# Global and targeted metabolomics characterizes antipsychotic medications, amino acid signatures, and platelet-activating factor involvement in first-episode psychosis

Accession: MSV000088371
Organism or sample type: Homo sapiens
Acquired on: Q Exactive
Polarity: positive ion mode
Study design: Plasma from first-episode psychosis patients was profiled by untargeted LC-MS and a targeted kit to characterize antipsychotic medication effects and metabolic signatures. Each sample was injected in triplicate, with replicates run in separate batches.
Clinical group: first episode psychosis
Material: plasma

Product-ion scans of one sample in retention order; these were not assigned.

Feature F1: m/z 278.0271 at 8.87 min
273.021 (3), 255.011 (11), 250.005 (51), 236.072 (9), 232.999 (3), 231.995 (43), 213.984 (3), 143.821 (2), 130.013 (2), 73.991 (4), 72.937 (2), 56.965 (100), 55.935 (2)

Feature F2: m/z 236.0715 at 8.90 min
236.071 (5), 231.995 (29), 172.910 (3), 150.137 (3), 123.011 (3), 110.997 (3), 109.860 (3), 91.924 (3), 89.918 (3), 83.028 (3), 73.991 (5), 72.002 (3), 69.897 (3), 66.063 (3), 57.070 (3), 56.965 (100), 55.935 (7)

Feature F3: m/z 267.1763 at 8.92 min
267.175 (100), 237.296 (10), 176.059 (9), 123.875 (10), 105.065 (8), 70.886 (8), 57.070 (13), 56.965 (35), 51.076 (6), 50.907 (6)

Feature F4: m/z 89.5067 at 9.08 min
79.091 (5), 72.937 (35), 56.965 (100), 55.935 (51)

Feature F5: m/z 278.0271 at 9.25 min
273.022 (3), 255.011 (8), 251.009 (2), 250.006 (40), 236.072 (4), 231.995 (42), 213.983 (3), 158.875 (2), 101.932 (2), 74.976 (2), 73.991 (3), 62.998 (2), 56.965 (100), 55.935 (2)

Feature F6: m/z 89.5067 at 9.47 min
72.937 (21), 57.935 (6), 56.965 (100), 55.935 (42)

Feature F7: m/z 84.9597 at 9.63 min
84.960 (27), 73.876 (5), 71.952 (13), 56.965 (100)

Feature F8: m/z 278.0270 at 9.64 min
273.023 (3), 255.011 (10), 251.009 (3), 250.006 (42), 236.072 (3), 232.996 (2), 231.995 (43), 213.983 (2), 101.932 (2), 92.002 (2), 74.976 (2), 73.991 (4), 56.965 (100)

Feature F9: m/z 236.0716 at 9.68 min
231.995 (25), 122.908 (3), 97.968 (3), 89.939 (3), 73.992 (7), 65.089 (3), 56.965 (100), 55.935 (6), 55.054 (4), 53.039 (3), 51.023 (3)

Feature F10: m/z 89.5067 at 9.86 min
72.937 (28), 57.935 (8), 56.965 (100), 55.935 (38), 53.939 (4)

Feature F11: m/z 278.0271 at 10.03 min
273.021 (4), 255.011 (9), 250.006 (40), 236.071 (7), 231.995 (40), 125.088 (2), 102.008 (1), 91.923 (2), 73.991 (7), 71.952 (2), 56.965 (100), 55.935 (3), 51.947 (1)

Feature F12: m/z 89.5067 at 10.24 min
72.937 (34), 70.102 (6), 57.935 (33), 56.965 (100), 55.935 (55)

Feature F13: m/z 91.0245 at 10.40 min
78.012 (4), 59.930 (16), 57.935 (25), 56.965 (100)

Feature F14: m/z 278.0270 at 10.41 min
273.023 (6), 268.016 (1), 255.012 (10), 251.008 (3), 250.006 (49), 237.075 (1), 236.071 (8), 232.997 (4), 231.995 (45), 213.985 (3), 101.932 (1), 92.002 (1), 74.975 (4), 73.991 (6), 57.070 (2), 56.965 (100), 55.935 (1), 51.023 (3)

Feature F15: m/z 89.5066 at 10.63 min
72.937 (25), 57.935 (19), 57.029 (4), 56.965 (100), 55.935 (35)

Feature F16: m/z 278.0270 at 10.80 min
273.021 (6), 268.017 (2), 255.011 (9), 251.009 (4), 250.006 (46), 237.076 (2), 236.071 (9), 232.999 (3), 231.995 (45), 213.984 (4), 166.018 (2), 149.024 (2), 101.933 (1), 92.986 (2), 92.002 (3), 74.975 (4), 73.991 (4), 57.070 (1), 56.965 (100), 55.935 (3), 51.023 (2)

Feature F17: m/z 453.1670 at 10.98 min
453.168 (100), 348.780 (4), 198.796 (4), 99.860 (3), 91.923 (20), 81.939 (4), 72.049 (3), 65.094 (3)

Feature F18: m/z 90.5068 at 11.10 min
72.937 (10), 59.931 (7), 57.935 (44), 56.965 (100), 55.935 (23)

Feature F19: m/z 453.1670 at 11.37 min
453.167 (100), 158.891 (6), 122.937 (6), 91.923 (10), 50.042 (4)

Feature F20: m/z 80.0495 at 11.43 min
80.050 (39), 71.886 (8), 63.998 (7), 56.965 (37), 55.018 (6), 53.003 (100)

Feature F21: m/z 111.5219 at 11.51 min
96.909 (7), 92.861 (6), 81.057 (6), 74.938 (9), 59.931 (46), 57.935 (100), 53.058 (6)

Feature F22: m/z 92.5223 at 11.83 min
86.036 (5), 84.029 (5), 62.929 (12), 61.928 (28), 60.958 (6), 60.931 (5), 59.931 (100), 52.019 (77)

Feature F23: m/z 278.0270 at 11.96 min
273.021 (5), 268.016 (2), 255.011 (9), 250.006 (43), 236.072 (10), 232.999 (3), 231.995 (41), 184.892 (2), 180.854 (2), 101.933 (2), 91.924 (2), 73.991 (3), 56.965 (100), 54.079 (2)

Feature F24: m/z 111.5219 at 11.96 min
88.250 (6), 71.276 (6), 69.519 (6), 62.275 (6), 59.931 (60), 57.935 (100), 54.801 (6)

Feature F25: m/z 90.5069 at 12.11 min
72.937 (7), 59.931 (22), 57.935 (100), 56.965 (100), 55.935 (25)

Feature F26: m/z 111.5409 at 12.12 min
104.288 (5), 87.891 (5), 59.931 (44), 57.935 (100), 57.134 (4), 55.863 (4)

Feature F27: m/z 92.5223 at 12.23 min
63.928 (6), 62.929 (7), 61.928 (24), 60.958 (18), 59.931 (100), 52.019 (72), 51.023 (4)

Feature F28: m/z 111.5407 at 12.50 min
97.009 (6), 91.926 (8), 59.931 (59), 57.935 (100)

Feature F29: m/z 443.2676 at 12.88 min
443.268 (37), 427.308 (4), 366.946 (3), 359.246 (16), 346.696 (2), 341.236 (36), 323.223 (4), 109.989 (2), 106.876 (2), 89.060 (4), 71.952 (12), 57.070 (4), 57.021 (2), 56.965 (100)

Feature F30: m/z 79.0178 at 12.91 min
79.021 (27), 76.648 (6), 63.998 (15), 61.011 (9), 58.433 (6), 56.965 (26), 53.535 (5), 53.003 (100), 51.770 (6), 51.023 (7), 50.976 (6)
